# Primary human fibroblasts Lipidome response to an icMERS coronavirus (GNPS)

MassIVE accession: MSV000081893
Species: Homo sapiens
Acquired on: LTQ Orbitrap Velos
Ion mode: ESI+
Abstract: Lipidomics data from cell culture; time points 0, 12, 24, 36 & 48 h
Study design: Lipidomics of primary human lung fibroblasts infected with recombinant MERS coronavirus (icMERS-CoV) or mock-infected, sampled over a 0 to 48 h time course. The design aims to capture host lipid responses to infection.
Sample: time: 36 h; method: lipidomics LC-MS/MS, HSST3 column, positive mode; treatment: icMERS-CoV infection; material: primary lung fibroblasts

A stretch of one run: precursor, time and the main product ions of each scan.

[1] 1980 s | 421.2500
m/z 155.093 intensiteit 22; m/z 164.890 intensiteit 4; m/z 203.947 intensiteit 7; m/z 265.289 intensiteit 6; m/z 267.328 intensiteit 13; m/z 277.181 intensiteit 7;
m/z 291.154 intensiteit 14; m/z 295.294 intensiteit 30; m/z 307.118 intensiteit 6; m/z 309.329 intensiteit 10; m/z 315.296 intensiteit 6; m/z 337.116 intensiteit 4;
m/z 357.402 intensiteit 6; m/z 359.285 intensiteit 9; m/z 361.298 intensiteit 16; m/z 362.427 intensiteit 6; m/z 363.265 intensiteit 6; m/z 367.337 intensiteit 4;
m/z 377.322 intensiteit 9; m/z 385.457 intensiteit 13; m/z 403.418 intensiteit 100; m/z 404.472 intensiteit 21

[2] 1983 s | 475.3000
m/z 253.115 intensiteit 8; m/z 319.166 intensiteit 11; m/z 321.333 intensiteit 8; m/z 325.134 intensiteit 8; m/z 337.371 intensiteit 8; m/z 343.256 intensiteit 14;
m/z 345.334 intensiteit 15; m/z 352.318 intensiteit 11; m/z 363.301 intensiteit 13; m/z 383.192 intensiteit 10; m/z 387.287 intensiteit 9; m/z 389.309 intensiteit 8;
m/z 390.083 intensiteit 12; m/z 401.230 intensiteit 10; m/z 415.061 intensiteit 42; m/z 417.372 intensiteit 39; m/z 419.315 intensiteit 82; m/z 430.296 intensiteit 9;
m/z 431.261 intensiteit 22; m/z 456.441 intensiteit 34; m/z 457.367 intensiteit 100; m/z 458.303 intensiteit 46

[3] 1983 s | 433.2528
m/z 98.984 intensiteit 100; m/z 208.953 intensiteit 12; m/z 210.949 intensiteit 16; m/z 212.947 intensiteit 2

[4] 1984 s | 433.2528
m/z 141.114 intensiteit 3; m/z 209.001 intensiteit 7; m/z 211.038 intensiteit 12; m/z 212.873 intensiteit 2; m/z 275.238 intensiteit 3; m/z 289.284 intensiteit 4;
m/z 303.338 intensiteit 2; m/z 305.152 intensiteit 3; m/z 319.016 intensiteit 11; m/z 320.910 intensiteit 100; m/z 321.887 intensiteit 8; m/z 322.951 intensiteit 74;
m/z 323.918 intensiteit 11; m/z 345.180 intensiteit 8; m/z 373.286 intensiteit 9; m/z 375.328 intensiteit 5; m/z 389.200 intensiteit 3; m/z 397.350 intensiteit 6;
m/z 398.257 intensiteit 4; m/z 401.385 intensiteit 4; m/z 415.386 intensiteit 36; m/z 416.376 intensiteit 30

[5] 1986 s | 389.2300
m/z 91.054 intensiteit 50; m/z 109.101 intensiteit 78; m/z 110.951 intensiteit 42; m/z 127.073 intensiteit 51; m/z 148.075 intensiteit 41; m/z 149.023 intensiteit 84;
m/z 163.884 intensiteit 38; m/z 268.321 intensiteit 40; m/z 287.792 intensiteit 36; m/z 296.332 intensiteit 100; m/z 326.162 intensiteit 42

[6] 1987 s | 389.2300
m/z 123.120 intensiteit 10; m/z 149.100 intensiteit 7; m/z 167.099 intensiteit 10; m/z 203.177 intensiteit 7; m/z 225.195 intensiteit 6; m/z 259.256 intensiteit 6;
m/z 277.344 intensiteit 17; m/z 279.340 intensiteit 13; m/z 287.329 intensiteit 7; m/z 293.356 intensiteit 7; m/z 299.249 intensiteit 9; m/z 303.819 intensiteit 11;
m/z 305.048 intensiteit 9; m/z 329.182 intensiteit 16; m/z 331.280 intensiteit 16; m/z 340.401 intensiteit 6; m/z 343.344 intensiteit 21; m/z 353.387 intensiteit 13;
m/z 354.308 intensiteit 17; m/z 371.344 intensiteit 88; m/z 372.319 intensiteit 100; m/z 380.078 intensiteit 10

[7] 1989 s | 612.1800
m/z 149.044 intensiteit 22; m/z 167.055 intensiteit 7; m/z 221.084 intensiteit 26; m/z 222.084 intensiteit 8; m/z 223.080 intensiteit 11; m/z 239.094 intensiteit 19;
m/z 240.094 intensiteit 5; m/z 241.091 intensiteit 6; m/z 281.051 intensiteit 9; m/z 283.048 intensiteit 9; m/z 285.009 intensiteit 27; m/z 286.009 intensiteit 9;
m/z 287.006 intensiteit 20; m/z 299.061 intensiteit 19; m/z 300.061 intensiteit 9; m/z 301.058 intensiteit 15; m/z 355.069 intensiteit 58; m/z 356.069 intensiteit 35;
m/z 357.067 intensiteit 100; m/z 402.981 intensiteit 12; m/z 417.033 intensiteit 12; m/z 420.992 intensiteit 8

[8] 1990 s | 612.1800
m/z 221.161 intensiteit 6; m/z 222.160 intensiteit 2; m/z 223.223 intensiteit 3; m/z 281.138 intensiteit 5; m/z 282.159 intensiteit 3; m/z 283.121 intensiteit 5;
m/z 355.136 intensiteit 60; m/z 356.112 intensiteit 39; m/z 357.127 intensiteit 100; m/z 358.016 intensiteit 5; m/z 371.239 intensiteit 3; m/z 372.154 intensiteit 2;
m/z 373.241 intensiteit 6; m/z 527.377 intensiteit 3; m/z 577.510 intensiteit 2; m/z 579.257 intensiteit 9; m/z 593.562 intensiteit 4; m/z 594.504 intensiteit 6;
m/z 595.489 intensiteit 15

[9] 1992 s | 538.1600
m/z 104.107 intensiteit 13; m/z 149.044 intensiteit 77; m/z 150.043 intensiteit 8; m/z 151.041 intensiteit 24; m/z 167.055 intensiteit 24; m/z 221.083 intensiteit 13;
m/z 223.064 intensiteit 13; m/z 239.094 intensiteit 8; m/z 281.050 intensiteit 48; m/z 282.051 intensiteit 23; m/z 283.048 intensiteit 57; m/z 299.061 intensiteit 84;
m/z 300.061 intensiteit 37; m/z 301.058 intensiteit 100; m/z 344.974 intensiteit 12; m/z 345.975 intensiteit 8; m/z 346.973 intensiteit 27; m/z 359.027 intensiteit 9;
m/z 361.025 intensiteit 22; m/z 415.034 intensiteit 10; m/z 416.036 intensiteit 14; m/z 417.033 intensiteit 81

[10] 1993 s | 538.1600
m/z 281.112 intensiteit 7; m/z 282.092 intensiteit 3; m/z 283.067 intensiteit 12; m/z 505.113 intensiteit 37; m/z 519.985 intensiteit 7; m/z 521.179 intensiteit 100

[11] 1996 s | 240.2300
m/z 164.131 intensiteit 18; m/z 168.213 intensiteit 6; m/z 181.186 intensiteit 100; m/z 182.039 intensiteit 8; m/z 187.086 intensiteit 3; m/z 198.137 intensiteit 3;
m/z 206.176 intensiteit 4; m/z 207.088 intensiteit 3; m/z 208.156 intensiteit 3; m/z 222.210 intensiteit 23; m/z 223.240 intensiteit 20

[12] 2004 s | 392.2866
m/z 113.149 intensiteit 23; m/z 137.119 intensiteit 5; m/z 149.026 intensiteit 51; m/z 150.016 intensiteit 34; m/z 151.063 intensiteit 35; m/z 155.111 intensiteit 11;
m/z 167.058 intensiteit 15; m/z 168.164 intensiteit 11; m/z 233.263 intensiteit 6; m/z 262.080 intensiteit 16; m/z 263.225 intensiteit 17; m/z 279.326 intensiteit 20;
m/z 280.337 intensiteit 46; m/z 281.214 intensiteit 100; m/z 305.351 intensiteit 6; m/z 309.278 intensiteit 7; m/z 319.301 intensiteit 6; m/z 333.266 intensiteit 14;
m/z 335.370 intensiteit 10; m/z 357.331 intensiteit 9; m/z 375.367 intensiteit 94; m/z 376.419 intensiteit 14
